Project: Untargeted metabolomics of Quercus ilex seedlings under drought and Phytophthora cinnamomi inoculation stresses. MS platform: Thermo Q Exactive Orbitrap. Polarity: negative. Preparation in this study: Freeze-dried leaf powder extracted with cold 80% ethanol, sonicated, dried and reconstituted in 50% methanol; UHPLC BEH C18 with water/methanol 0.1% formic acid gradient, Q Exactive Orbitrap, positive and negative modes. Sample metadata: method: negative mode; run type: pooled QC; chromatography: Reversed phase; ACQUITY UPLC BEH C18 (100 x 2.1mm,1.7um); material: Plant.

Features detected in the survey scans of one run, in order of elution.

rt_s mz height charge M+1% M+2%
231 580.1055 9.9e5 - - -
231 421.0227 7.5e5 - - -
232 151.0397 5.7e6 1 11 -
232 407.0069 3.0e6 1 28 -
232 891.1324 2.4e6 2 86 -
232 615.1273 1.4e6 1 45 -
232 117.9285 1.3e6 - - -
232 221.0814 1.2e6 - - -
232 132.9232 9.5e5 - - -
232 463.0875 3.7e6 1 26 -
232 465.1034 3.2e6 1 28 -
232 100.9334 2.6e6 - - -
232 451.1235 1.6e6 1 30 -
232 301.1032 1.2e6 - - -
232 130.9439 1.0e6 - - -
232 115.9204 9.4e5 - - -
232 150.0318 9.1e5 - - -
232 144.9231 8.4e5 - - -
232 435.0920 7.8e5 - - -
232 110.9755 3.3e6 - - -
232 192.0592 1.1e6 - - -
232 647.1374 7.9e5 - - -
233 358.0619 2.6e6 - - -
233 119.0499 1.5e6 - - -
233 112.9813 1.4e6 - - -
233 333.0610 1.1e6 - - -
233 409.0297 9.8e5 - - -
233 388.9960 8.9e5 - - -
233 203.0559 8.0e5 - - -
233 849.2027 7.9e5 1 69 -
233 163.0395 3.2e6 1 12 -
233 112.9889 2.8e6 - - -
233 112.9811 1.5e6 - - -
233 451.1600 8.2e5 1 35 -
233 204.0299 2.6e6 1 12 -
233 405.0800 1.9e6 1 21 -
233 756.1060 1.1e6 2 81 -
234 345.1184 4.3e6 1 19 -
234 435.0692 3.8e6 1 19 4
234 487.1662 1.2e6 1 19 -
234 113.9886 6.0e6 - - -
234 728.1571 1.0e6 1 56 -
234 433.1345 8.8e5 - - -
234 425.1448 3.4e6 1 23 4
234 748.1082 3.2e6 2 66 -
235 495.0775 1.3e6 1 27 -
235 329.0873 6.1e6 1 15 2
235 612.0748 4.9e6 2 56 -
235 319.0851 1.0e6 1 16 -
235 183.0295 9.6e5 - - -
235 633.0725 2.0e6 1 34 -
235 584.1239 1.9e6 2 76 -
235 219.1234 1.7e6 1 9 -
236 561.1394 8.3e6 1 33 7
236 455.1554 1.2e6 1 20 13
236 830.0963 1.1e6 2 88 -
236 112.9813 1.7e6 - - -
236 371.1341 8.8e5 1 22 -
237 483.0775 2.0e6 1 22 -
237 508.1001 1.4e6 2 61 -
237 389.1083 7.9e5 1 18 -
237 423.0928 3.2e6 1 22 5
237 211.0609 1.2e6 1 12 -
237 1017.2084 8.3e5 1 53 23
237 112.9895 1.8e6 - - -
237 728.6590 7.8e5 - - -
238 709.0777 1.6e6 2 75 -
238 593.1294 6.3e6 1 33 8
238 652.1320 2.0e6 2 77 -
238 481.0983 2.6e6 1 24 -
238 112.9817 2.2e6 - - -
238 112.9816 2.0e6 - - -
238 785.0834 1.4e6 1 44 14
238 392.0381 1.1e6 2 35 -
239 113.9886 5.5e6 - - -
239 881.1924 3.1e6 1 49 -
239 607.1450 1.5e6 1 35 8
239 395.1341 8.4e5 1 19 -
239 527.1398 2.3e6 1 28 5
239 625.1154 1.1e6 1 23 -
239 403.0875 1.2e6 1 22 -
240 451.2180 4.5e6 1 24 5
240 465.1031 1.5e6 1 25 -
240 138.0558 1.0e6 - - -
240 720.1580 2.5e6 2 86 -
240 167.0347 1.6e6 1 8 -
241 167.0711 1.7e6 1 9 -
241 165.0554 2.7e6 1 10 -
241 293.0300 1.1e6 1 15 -
241 373.0922 9.0e5 1 24 -
242 591.1137 2.1e6 1 41 -
242 407.1552 8.2e5 1 19 -
242 287.0557 5.0e6 1 15 -
242 413.1659 1.0e6 1 20 -
242 645.1218 9.9e5 1 38 -
242 285.0399 8.0e5 - - -
242 389.1447 7.9e5 - - -
243 113.9886 5.6e6 - - -
243 303.0505 3.3e6 1 18 -
243 675.1108 2.8e6 1 31 9
